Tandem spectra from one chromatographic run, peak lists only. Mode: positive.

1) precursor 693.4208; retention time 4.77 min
86.0983 -- 20
110.0739 -- 16
130.0515 -- 45
147.0781 -- 100
183.1533 -- 23
201.1287 -- 13
211.1474 -- 20
260.1650 -- 64
295.1424 -- 13
324.2333 -- 14
343.1630 -- 16
365.2003 -- 12
470.3051 -- 17
507.3012 -- 28
507.7975 -- 15
565.3196 -- 31
593.3154 -- 41
594.3183 -- 14

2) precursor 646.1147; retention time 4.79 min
110.0735 -- 26
166.0616 -- 18
183.1536 -- 18
211.1473 -- 21
217.1211 -- 32
223.1597 -- 24
234.1275 -- 17
235.1255 -- 11
251.1542 -- 100
252.1514 -- 8
296.1651 -- 13
314.1738 -- 45
336.2206 -- 8
363.1847 -- 9
364.2426 -- 49
365.2426 -- 15
376.2042 -- 11
574.3773 -- 23

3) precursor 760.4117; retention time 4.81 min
70.0672 -- 11
110.0723 -- 20
183.1519 -- 16
187.1107 -- 48
211.1465 -- 20
215.1056 -- 18
217.1219 -- 60
235.1226 -- 10
251.1522 -- 9
266.1311 -- 10
296.1671 -- 9
314.1756 -- 100
315.1800 -- 18
363.1811 -- 11
494.2415 -- 12
571.2824 -- 11
708.3471 -- 11
742.3821 -- 8

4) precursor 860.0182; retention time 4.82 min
169.1364 -- 53
197.1322 -- 41
211.1462 -- 29
230.1159 -- 57
231.1732 -- 41
240.1008 -- 31
258.1120 -- 94
310.2168 -- 28
437.2116 -- 35
441.3144 -- 43
454.2376 -- 27
567.3246 -- 26
615.8842 -- 39
730.9637 -- 47
731.4656 -- 44
850.5139 -- 36
851.0134 -- 44
860.0148 -- 100

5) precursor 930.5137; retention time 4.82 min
143.1185 -- 47
233.1311 -- 66
245.1896 -- 38
261.1274 -- 49
613.8128 -- 56
614.3163 -- 35
649.3309 -- 100
649.8347 -- 70
650.3378 -- 32
722.8679 -- 42
723.3688 -- 31
734.3843 -- 52
734.8862 -- 45
807.9142 -- 31
844.9587 -- 74
845.4573 -- 53
845.9611 -- 40
930.5157 -- 50

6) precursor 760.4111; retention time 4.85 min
70.0668 -- 12
120.0828 -- 12
166.0888 -- 15
187.1100 -- 16
199.1109 -- 34
217.1207 -- 13
217.1371 -- 13
227.1062 -- 100
228.1080 -- 11
265.1599 -- 28
298.1805 -- 14
314.1742 -- 26
326.1776 -- 43
440.7364 -- 9
471.2343 -- 13
491.2595 -- 56
492.2616 -- 14
747.3955 -- 12

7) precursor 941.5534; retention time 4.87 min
136.0778 -- 39
181.1000 -- 24
211.1477 -- 13
231.1738 -- 15
275.1070 -- 13
292.1340 -- 73
421.1796 -- 60
422.1826 -- 14
441.3155 -- 24
615.8817 -- 13
617.3041 -- 13
730.3897 -- 18
730.9650 -- 18
731.4666 -- 16
825.9688 -- 18
826.4697 -- 15
883.0120 -- 13
941.5535 -- 100

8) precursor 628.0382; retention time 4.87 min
70.0674 -- 11
86.0989 -- 31
118.0889 -- 10
136.0780 -- 100
137.0809 -- 10
169.1358 -- 21
181.0992 -- 46
183.1521 -- 13
197.1318 -- 19
211.1481 -- 8
231.1747 -- 34
258.1129 -- 14
264.1400 -- 8
275.1063 -- 13
292.1341 -- 65
293.1360 -- 13
421.1797 -- 35
422.1858 -- 8

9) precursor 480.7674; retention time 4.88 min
70.0654 -- 9
91.0566 -- 9
119.0487 -- 10
136.0779 -- 100
137.0811 -- 15
147.0437 -- 10
169.1380 -- 10
181.1006 -- 24
209.0930 -- 8
227.1034 -- 8
258.1143 -- 7
292.1367 -- 23
338.1428 -- 7
421.1813 -- 13
457.7389 -- 15
458.2424 -- 10
459.7376 -- 7
466.2543 -- 11

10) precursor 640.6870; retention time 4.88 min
70.0678 -- 5
86.0986 -- 8
110.0745 -- 4
119.0525 -- 5
136.0779 -- 100
137.0817 -- 8
147.0481 -- 8
169.1371 -- 9
181.1000 -- 30
182.1044 -- 5
258.0771 -- 5
258.1035 -- 7
275.1079 -- 8
292.1356 -- 15
421.1872 -- 5
516.2844 -- 6
595.8375 -- 5
621.3606 -- 5

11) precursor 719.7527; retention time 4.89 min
70.0677 -- 29
86.0989 -- 66
183.1527 -- 38
211.1485 -- 27
230.1420 -- 44
231.1743 -- 100
327.1770 -- 44
355.1708 -- 48
357.1875 -- 77
367.1711 -- 45
375.1995 -- 25
385.1826 -- 45
483.2340 -- 37
495.2328 -- 26
513.2451 -- 35
612.2780 -- 48
642.2910 -- 54
711.4028 -- 31

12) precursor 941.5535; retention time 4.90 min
136.0774 -- 54
169.1356 -- 23
181.0997 -- 33
197.1315 -- 20
211.1477 -- 17
231.1740 -- 21
244.1330 -- 25
292.1339 -- 79
293.1365 -- 21
341.1877 -- 80
421.1798 -- 78
422.1805 -- 17
441.3148 -- 31
730.3914 -- 21
730.9648 -- 23
731.4662 -- 19
825.9675 -- 19
941.5536 -- 100

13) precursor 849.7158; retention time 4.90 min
110.0730 -- 6
120.0827 -- 12
147.0787 -- 8
244.1333 -- 45
245.1349 -- 7
251.1537 -- 7
278.1559 -- 6
296.1655 -- 7
341.1880 -- 100
342.1905 -- 18
347.1893 -- 6
365.1998 -- 38
366.2019 -- 8
377.2258 -- 4
395.2365 -- 9
478.2866 -- 21
479.2874 -- 6
526.2793 -- 6

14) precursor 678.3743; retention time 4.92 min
70.0680 -- 13
120.0830 -- 16
166.0893 -- 23
199.1116 -- 41
217.1372 -- 10
227.1066 -- 100
228.1102 -- 12
245.1328 -- 10
265.1595 -- 24
298.1811 -- 9
326.1772 -- 32
359.7118 -- 16
491.2590 -- 30
522.3283 -- 11
550.3256 -- 16
593.3674 -- 14
621.3629 -- 65
622.3657 -- 27

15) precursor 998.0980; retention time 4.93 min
101.0731 -- 8
249.1639 -- 16
258.1133 -- 24
277.1595 -- 12
405.2212 -- 37
421.1797 -- 9
441.3158 -- 21
534.2662 -- 42
535.2685 -- 11
730.3921 -- 11
730.9655 -- 12
731.4682 -- 11
843.4785 -- 14
882.5118 -- 14
883.0132 -- 13
939.0554 -- 11
939.5568 -- 10
998.0977 -- 100

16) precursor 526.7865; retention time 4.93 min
120.0828 -- 100
121.0849 -- 9
141.1049 -- 9
166.0887 -- 41
169.1004 -- 19
199.1111 -- 23
217.1377 -- 42
219.1528 -- 44
227.1066 -- 56
245.1324 -- 34
247.1486 -- 30
265.1589 -- 8
316.1705 -- 12
318.1873 -- 12
326.1773 -- 17
374.1776 -- 12
415.2418 -- 9
471.2342 -- 16

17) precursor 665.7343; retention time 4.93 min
70.0678 -- 19
86.0986 -- 69
101.0733 -- 34
118.0883 -- 20
136.0782 -- 99
169.1366 -- 39
183.1525 -- 29
197.1320 -- 29
211.1476 -- 21
230.1172 -- 31
231.1745 -- 85
249.1644 -- 100
258.1128 -- 67
277.1588 -- 51
292.1340 -- 36
405.2214 -- 73
421.1805 -- 24
534.2663 -- 52

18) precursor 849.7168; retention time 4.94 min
110.0739 -- 7
120.0830 -- 11
147.0795 -- 7
244.1335 -- 47
245.1357 -- 6
251.1532 -- 5
278.1540 -- 6
296.1669 -- 6
341.1889 -- 100
342.1920 -- 20
343.1925 -- 4
347.1900 -- 7
365.2001 -- 32
366.2023 -- 7
395.2365 -- 9
478.2874 -- 19
479.2901 -- 6
526.2838 -- 6

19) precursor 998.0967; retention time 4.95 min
249.1641 -- 20
258.1130 -- 29
277.1594 -- 16
292.1348 -- 11
405.2209 -- 44
421.1797 -- 11
441.3161 -- 23
534.2658 -- 47
535.2692 -- 13
730.3909 -- 11
730.9659 -- 14
731.4691 -- 11
843.4778 -- 14
882.5118 -- 15
883.0133 -- 14
939.0540 -- 11
939.5555 -- 11
998.0974 -- 100

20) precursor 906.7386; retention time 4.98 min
120.0819 -- 11
147.0771 -- 5
244.1315 -- 40
245.1319 -- 8
278.1540 -- 5
296.1630 -- 6
314.1754 -- 6
341.1855 -- 100
342.1877 -- 20
343.1657 -- 5
395.2332 -- 8
488.2552 -- 5
526.2755 -- 7
565.3166 -- 4
593.3113 -- 7
706.3980 -- 10
707.3959 -- 5
871.1437 -- 4

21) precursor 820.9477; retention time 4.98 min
120.0815 -- 18
147.0769 -- 10
166.0633 -- 9
211.1497 -- 8
223.1572 -- 8
234.1254 -- 11
244.1315 -- 48
245.1338 -- 9
251.1523 -- 56
252.1525 -- 6
296.1610 -- 6
341.1857 -- 100
342.1898 -- 18
364.2365 -- 36
365.2406 -- 11
367.2386 -- 6
395.2335 -- 7
526.2745 -- 9

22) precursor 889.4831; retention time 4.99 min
86.0980 -- 5
110.0728 -- 5
173.1303 -- 67
174.1333 -- 6
187.1460 -- 20
201.1254 -- 34
211.1467 -- 5
215.1417 -- 9
217.1206 -- 29
284.1639 -- 16
302.1736 -- 24
314.1743 -- 100
315.1776 -- 17
341.1859 -- 10
363.1828 -- 5
397.2490 -- 7
884.7275 -- 6
884.9825 -- 5

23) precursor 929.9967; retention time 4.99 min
110.0724 -- 12
120.0813 -- 10
147.0771 -- 10
173.1307 -- 11
201.1241 -- 9
217.1226 -- 23
244.1318 -- 33
245.1340 -- 9
251.1427 -- 13
281.1523 -- 9
299.1631 -- 11
300.1946 -- 9
314.1753 -- 88
315.1785 -- 18
341.1849 -- 100
342.1865 -- 18
395.2328 -- 9
908.9802 -- 8

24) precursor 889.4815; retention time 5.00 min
86.0977 -- 5
110.0723 -- 7
173.1301 -- 67
174.1335 -- 6
187.1459 -- 18
201.1251 -- 33
211.1460 -- 6
215.1404 -- 9
217.1204 -- 27
284.1627 -- 16
302.1740 -- 23
314.1737 -- 100
315.1767 -- 17
316.1827 -- 4
341.1856 -- 5
363.1822 -- 6
397.2487 -- 7
884.9775 -- 5

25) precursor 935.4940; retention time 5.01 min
120.0821 -- 8
147.0779 -- 6
195.1155 -- 4
197.1288 -- 4
201.1258 -- 6
234.1105 -- 5
244.1308 -- 30
245.1320 -- 8
296.1634 -- 6
300.1962 -- 4
341.1851 -- 100
342.1869 -- 20
395.2329 -- 6
458.1911 -- 4
488.2574 -- 5
526.2726 -- 7
708.3401 -- 6
821.4233 -- 6

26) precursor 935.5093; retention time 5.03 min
70.0680 -- 5
120.0837 -- 10
147.0799 -- 7
197.1330 -- 4
201.1266 -- 5
217.1400 -- 5
244.1351 -- 36
245.1372 -- 11
296.1702 -- 6
300.1982 -- 4
341.1914 -- 100
342.1944 -- 20
377.2296 -- 4
395.2404 -- 9
488.2630 -- 6
526.2861 -- 9
708.3499 -- 8
821.4343 -- 6

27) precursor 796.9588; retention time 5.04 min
159.0961 -- 19
183.1546 -- 21
188.0768 -- 43
205.1026 -- 63
211.1491 -- 19
216.1031 -- 22
242.1557 -- 30
292.1376 -- 100
402.1889 -- 34
420.1995 -- 35
447.2609 -- 22
452.2981 -- 21
473.2274 -- 24
556.3063 -- 21
586.3151 -- 25
743.4308 -- 27
769.9424 -- 19
770.4452 -- 18

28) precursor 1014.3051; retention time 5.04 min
86.0994 -- 12
120.0839 -- 23
136.0787 -- 19
169.1375 -- 15
197.1341 -- 20
211.1496 -- 10
231.1764 -- 25
244.1353 -- 34
258.1149 -- 9
292.1396 -- 14
341.1921 -- 100
342.1940 -- 18
367.2443 -- 8
421.1828 -- 13
441.3192 -- 13
615.8896 -- 12
730.9703 -- 14
731.4755 -- 11

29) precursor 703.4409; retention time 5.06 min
70.0692 -- 25
86.1001 -- 85
136.0805 -- 100
169.1389 -- 31
181.1031 -- 44
183.1554 -- 30
197.1361 -- 19
199.1874 -- 87
211.1521 -- 19
227.1828 -- 93
231.1776 -- 85
258.1184 -- 36
292.1386 -- 96
390.2516 -- 22
421.1888 -- 53
518.3152 -- 25
534.2751 -- 19
647.3602 -- 48

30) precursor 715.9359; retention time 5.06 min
159.0972 -- 17
183.1552 -- 17
188.0768 -- 51
205.1039 -- 58
211.1510 -- 26
242.1589 -- 19
292.1391 -- 74
347.1950 -- 18
365.2061 -- 100
366.2092 -- 24
393.2506 -- 40
393.7522 -- 23
402.1911 -- 24
420.2020 -- 18
478.2949 -- 82
479.2969 -- 25
688.4386 -- 67
689.4420 -- 27

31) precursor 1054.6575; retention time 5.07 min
136.0803 -- 24
199.1872 -- 16
227.1833 -- 33
231.1781 -- 11
258.1172 -- 20
292.1396 -- 38
390.2525 -- 18
421.1872 -- 37
441.3220 -- 33
518.3153 -- 23
534.2760 -- 16
619.3654 -- 14
647.3624 -- 62
648.3651 -- 24
939.0684 -- 13
939.5723 -- 13
956.5779 -- 15
1054.6561 -- 100

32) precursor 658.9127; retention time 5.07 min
159.0970 -- 24
183.1559 -- 25
188.0774 -- 73
205.1045 -- 64
211.1512 -- 50
223.1662 -- 18
234.1317 -- 18
242.1586 -- 18
251.1590 -- 100
292.1389 -- 75
324.2411 -- 20
336.2279 -- 22
364.2489 -- 89
365.2500 -- 21
376.2124 -- 28
402.1897 -- 18
574.3914 -- 62
575.3925 -- 24

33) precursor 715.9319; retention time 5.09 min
110.0745 -- 16
159.0958 -- 17
183.1554 -- 15
188.0756 -- 53
205.1027 -- 50
211.1505 -- 23
251.1578 -- 17
292.1376 -- 65
347.1937 -- 20
365.2041 -- 100
366.2077 -- 20
393.2490 -- 36
393.7505 -- 19
402.1881 -- 18
478.2915 -- 70
479.2945 -- 19
688.4344 -- 50
689.4371 -- 19

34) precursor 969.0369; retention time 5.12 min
136.0790 -- 25
169.1368 -- 14
173.1331 -- 50
201.1288 -- 91
217.1399 -- 22
226.1263 -- 16
245.1228 -- 63
263.1466 -- 14
300.1998 -- 100
301.2004 -- 23
340.1655 -- 25
341.1875 -- 25
342.1898 -- 18
463.2652 -- 21
475.2333 -- 23
583.3411 -- 28
949.0214 -- 21
949.5184 -- 25

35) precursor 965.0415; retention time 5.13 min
136.0794 -- 68
169.1384 -- 54
183.1536 -- 37
197.1340 -- 45
231.1766 -- 100
292.1363 -- 40
299.2167 -- 53
421.1847 -- 37
441.3189 -- 52
730.9758 -- 40
731.4734 -- 39
797.4406 -- 41
798.4435 -- 40
871.9813 -- 46
872.4837 -- 50
928.5254 -- 68
929.0229 -- 65
929.5268 -- 48

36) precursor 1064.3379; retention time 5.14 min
120.0844 -- 4
147.0800 -- 3
173.1329 -- 10
201.1285 -- 7
244.1357 -- 24
245.1367 -- 4
284.1681 -- 3
296.1691 -- 3
302.1790 -- 6
341.1915 -- 100
342.1938 -- 19
367.2442 -- 2
395.2402 -- 4
397.2557 -- 3
488.2639 -- 5
526.2851 -- 5
645.3585 -- 2
673.3549 -- 3

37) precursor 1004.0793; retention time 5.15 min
86.0996 -- 57
120.0846 -- 48
136.0792 -- 100
169.1384 -- 69
197.1327 -- 72
211.1510 -- 51
231.1767 -- 99
258.1154 -- 59
292.1366 -- 69
341.1891 -- 50
421.1825 -- 68
441.3190 -- 78
583.3403 -- 34
615.8915 -- 36
653.3806 -- 35
711.4059 -- 35
730.9713 -- 64
731.4727 -- 67

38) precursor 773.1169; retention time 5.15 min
86.0993 -- 51
120.0847 -- 63
129.1050 -- 32
136.0787 -- 100
169.1376 -- 47
183.1545 -- 32
197.1331 -- 53
200.1448 -- 88
227.1098 -- 52
231.1763 -- 66
258.1149 -- 33
292.1352 -- 35
299.2159 -- 49
475.2328 -- 34
583.3370 -- 69
638.3684 -- 37
698.8944 -- 33
699.3969 -- 37

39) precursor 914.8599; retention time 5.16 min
199.1135 -- 23
227.1086 -- 90
249.1352 -- 31
326.1817 -- 44
340.1699 -- 35
341.1889 -- 28
342.1923 -- 40
453.2586 -- 60
455.2774 -- 43
475.2347 -- 100
476.2429 -- 22
555.3467 -- 24
583.3410 -- 95
584.3437 -- 38
635.3718 -- 24
638.3686 -- 39
653.3788 -- 98
654.3826 -- 31

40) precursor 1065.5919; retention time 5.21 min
120.0837 -- 5
147.0809 -- 3
173.1333 -- 9
201.1285 -- 6
244.1355 -- 23
245.1371 -- 5
278.1589 -- 2
284.1680 -- 3
296.1675 -- 3
302.1790 -- 5
341.1912 -- 100
342.1944 -- 17
343.1960 -- 2
395.2402 -- 4
397.2544 -- 3
488.2641 -- 6
526.2824 -- 5
673.3561 -- 3

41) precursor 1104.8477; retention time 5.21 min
136.0777 -- 5
173.1316 -- 4
226.1215 -- 5
244.1344 -- 17
245.1296 -- 6
296.2026 -- 5
299.1695 -- 6
300.2040 -- 4
308.2083 -- 5
314.1799 -- 7
341.1906 -- 100
342.1950 -- 20
395.2519 -- 5
488.2635 -- 5
526.2847 -- 12
527.2932 -- 7
1032.6227 -- 4
1083.5881 -- 5

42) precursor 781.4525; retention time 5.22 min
110.0742 -- 17
159.0953 -- 100
183.1546 -- 17
211.1496 -- 27
246.1308 -- 32
274.1259 -- 41
319.1198 -- 39
336.1467 -- 41
365.2034 -- 94
366.2043 -- 22
393.2467 -- 31
393.7514 -- 18
450.2936 -- 18
478.2893 -- 82
479.2914 -- 17
551.2441 -- 17
688.4341 -- 56
689.4378 -- 27

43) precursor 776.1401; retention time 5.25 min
86.0998 -- 28
120.0834 -- 15
136.0793 -- 12
169.1387 -- 10
183.1542 -- 12
191.1234 -- 38
211.1493 -- 13
219.1188 -- 79
220.1219 -- 10
231.1762 -- 54
258.1149 -- 11
292.1378 -- 17
332.2068 -- 100
333.2094 -- 20
421.1841 -- 14
445.2939 -- 34
608.3622 -- 14
711.4140 -- 11

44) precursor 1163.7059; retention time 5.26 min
219.1184 -- 24
332.2064 -- 72
333.2088 -- 14
421.1836 -- 11
441.3194 -- 29
445.2941 -- 43
446.2970 -- 11
580.3663 -- 9
608.3617 -- 24
736.4254 -- 19
737.4270 -- 9
865.4697 -- 46
866.4738 -- 22
1048.6208 -- 10
1094.7021 -- 9
1151.7262 -- 22
1152.7292 -- 13
1163.7054 -- 100

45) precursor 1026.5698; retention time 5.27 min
120.0839 -- 34
136.0798 -- 41
169.1394 -- 24
173.1320 -- 36
201.1284 -- 85
217.1369 -- 26
296.2026 -- 24
300.1995 -- 100
314.1840 -- 24
326.1799 -- 24
340.1698 -- 38
341.1914 -- 28
342.1904 -- 22
392.2069 -- 25
463.2631 -- 31
475.2330 -- 35
491.2723 -- 27
536.8010 -- 29

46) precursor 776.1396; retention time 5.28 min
86.0993 -- 34
120.0841 -- 16
136.0793 -- 16
169.1374 -- 11
183.1538 -- 13
191.1227 -- 39
211.1496 -- 11
219.1184 -- 84
220.1223 -- 11
231.1766 -- 50
258.1154 -- 11
292.1369 -- 19
332.2063 -- 100
333.2093 -- 20
421.1848 -- 15
445.2937 -- 32
608.3604 -- 11
711.4145 -- 12

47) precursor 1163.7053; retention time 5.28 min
219.1187 -- 38
332.2062 -- 100
333.2097 -- 19
421.1839 -- 12
441.3198 -- 36
445.2934 -- 58
446.2977 -- 15
580.3664 -- 13
608.3610 -- 31
609.3641 -- 11
736.4232 -- 25
737.4227 -- 11
865.4692 -- 60
866.4730 -- 27
1094.7034 -- 11
1151.7275 -- 27
1152.7283 -- 17
1163.7047 -- 96

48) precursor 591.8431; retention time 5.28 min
86.0993 -- 31
120.0841 -- 100
121.0881 -- 13
136.0791 -- 80
169.1387 -- 24
181.1036 -- 13
191.1233 -- 78
199.1855 -- 21
219.1186 -- 76
220.1178 -- 10
227.1797 -- 10
249.1672 -- 14
261.1661 -- 14
292.1378 -- 15
332.2045 -- 32
445.2932 -- 10
500.7397 -- 11
501.2494 -- 10

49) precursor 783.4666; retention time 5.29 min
70.0683 -- 12
86.0995 -- 32
120.0838 -- 35
136.0800 -- 18
183.1537 -- 11
191.1229 -- 58
211.1490 -- 18
219.1189 -- 93
220.1228 -- 17
227.1825 -- 14
231.1759 -- 65
292.1355 -- 14
332.2074 -- 100
333.2106 -- 19
365.2062 -- 10
441.3208 -- 11
445.2911 -- 24
741.9693 -- 12

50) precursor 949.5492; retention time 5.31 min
201.1289 -- 13
226.1246 -- 7
245.1196 -- 100
246.1219 -- 11
296.2047 -- 6
300.2012 -- 19
340.1721 -- 14
342.1914 -- 12
365.2278 -- 7
453.2594 -- 10
455.2791 -- 13
463.2692 -- 8
472.3046 -- 6
583.3425 -- 31
584.3481 -- 12
638.3688 -- 12
827.4525 -- 21
828.4606 -- 8

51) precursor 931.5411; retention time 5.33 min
86.1003 -- 45
136.0784 -- 62
143.1215 -- 95
169.1382 -- 53
171.1176 -- 41
197.1333 -- 36
211.1494 -- 41
231.1758 -- 100
233.1349 -- 67
261.1309 -- 45
292.1393 -- 40
613.8202 -- 38
649.3419 -- 78
649.8436 -- 51
722.8781 -- 35
723.3752 -- 41
734.3951 -- 38
779.4193 -- 44

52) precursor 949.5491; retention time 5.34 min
201.1293 -- 13
226.1248 -- 8
245.1203 -- 100
246.1222 -- 13
251.1582 -- 9
300.1992 -- 21
340.1702 -- 22
342.1912 -- 13
364.2403 -- 9
365.2300 -- 11
453.2558 -- 11
455.2784 -- 14
463.2683 -- 9
583.3406 -- 41
584.3437 -- 12
638.3663 -- 12
827.4551 -- 22
828.4521 -- 10

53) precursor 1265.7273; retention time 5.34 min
245.1204 -- 100
246.1227 -- 11
300.2007 -- 8
340.1725 -- 8
373.1829 -- 7
409.2569 -- 6
455.2777 -- 13
555.3474 -- 6
583.3407 -- 48
584.3431 -- 16
638.3703 -- 14
707.3951 -- 6
827.4535 -- 38
828.4559 -- 16
968.0484 -- 7
968.5509 -- 7
1032.6359 -- 16
1033.6396 -- 9

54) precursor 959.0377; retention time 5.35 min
120.0835 -- 40
136.0786 -- 26
173.1336 -- 16
197.1355 -- 13
201.1277 -- 29
226.1267 -- 18
245.1203 -- 100
300.2011 -- 30
337.2334 -- 13
340.1693 -- 26
341.1857 -- 16
342.1904 -- 12
365.2268 -- 14
453.2616 -- 19
583.3420 -- 28
584.3430 -- 12
949.5217 -- 14
950.0311 -- 13

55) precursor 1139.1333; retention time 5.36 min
120.0848 -- 33
173.1335 -- 43
201.1292 -- 34
211.1482 -- 17
226.1245 -- 15
284.1663 -- 15
302.1760 -- 20
323.1798 -- 35
341.1916 -- 24
367.2435 -- 16
392.2048 -- 47
395.2390 -- 16
410.2188 -- 40
491.2731 -- 37
526.2827 -- 28
543.3319 -- 14
640.3813 -- 100
641.3852 -- 37

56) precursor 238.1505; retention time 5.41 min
94.0692 -- 4
108.0854 -- 4
109.0675 -- 8
109.1053 -- 3
119.0894 -- 10
120.0864 -- 3
121.0939 -- 3
136.1159 -- 29
137.1187 -- 5
148.0796 -- 14
150.1315 -- 9
162.0951 -- 6
178.1271 -- 100
179.1305 -- 6
238.1516 -- 9

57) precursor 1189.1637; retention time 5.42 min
173.1326 -- 69
201.1293 -- 71
219.1400 -- 45
284.1679 -- 31
302.1798 -- 49
323.1796 -- 70
324.1841 -- 21
332.2279 -- 38
392.2043 -- 100
393.2063 -- 23
410.2138 -- 73
491.2766 -- 71
509.2897 -- 43
622.3705 -- 42
673.3571 -- 23
840.5042 -- 68
841.5096 -- 30
1080.9281 -- 21

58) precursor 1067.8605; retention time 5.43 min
201.1285 -- 47
296.2044 -- 38
300.1999 -- 94
326.1786 -- 49
340.1700 -- 75
341.1885 -- 49
342.1924 -- 35
453.2581 -- 38
463.2665 -- 37
583.3400 -- 80
584.3463 -- 37
638.3646 -- 60
908.5167 -- 32
933.5670 -- 46
968.0525 -- 45
968.5495 -- 46
1032.6360 -- 100
1033.6381 -- 52

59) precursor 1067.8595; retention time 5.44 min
197.1331 -- 31
201.1288 -- 50
226.1241 -- 40
227.1090 -- 40
300.2004 -- 100
326.1809 -- 51
340.1708 -- 82
341.1898 -- 43
453.2569 -- 54
455.2787 -- 31
463.2682 -- 43
583.3400 -- 83
638.3691 -- 54
834.4974 -- 30
933.5684 -- 37
968.5520 -- 42
1032.6364 -- 84
1033.6381 -- 50

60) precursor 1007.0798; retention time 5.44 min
201.1282 -- 38
226.1251 -- 20
227.1091 -- 60
249.1342 -- 26
300.1998 -- 53
326.1796 -- 41
340.1718 -- 43
342.1913 -- 35
453.2584 -- 38
455.2796 -- 28
463.2687 -- 21
475.2361 -- 100
476.2384 -- 28
583.3398 -- 89
584.3438 -- 29
638.3690 -- 36
908.5081 -- 23
933.5634 -- 25

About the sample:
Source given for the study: food fermentation metagenome
Mass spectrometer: maXis
Method: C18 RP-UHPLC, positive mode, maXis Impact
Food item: yogurt, plain, fat free
Material: yogurt_cow
Extract: ethanol
Dataset: GFOP - Food - Plate6 chocolate tea egg
MassIVE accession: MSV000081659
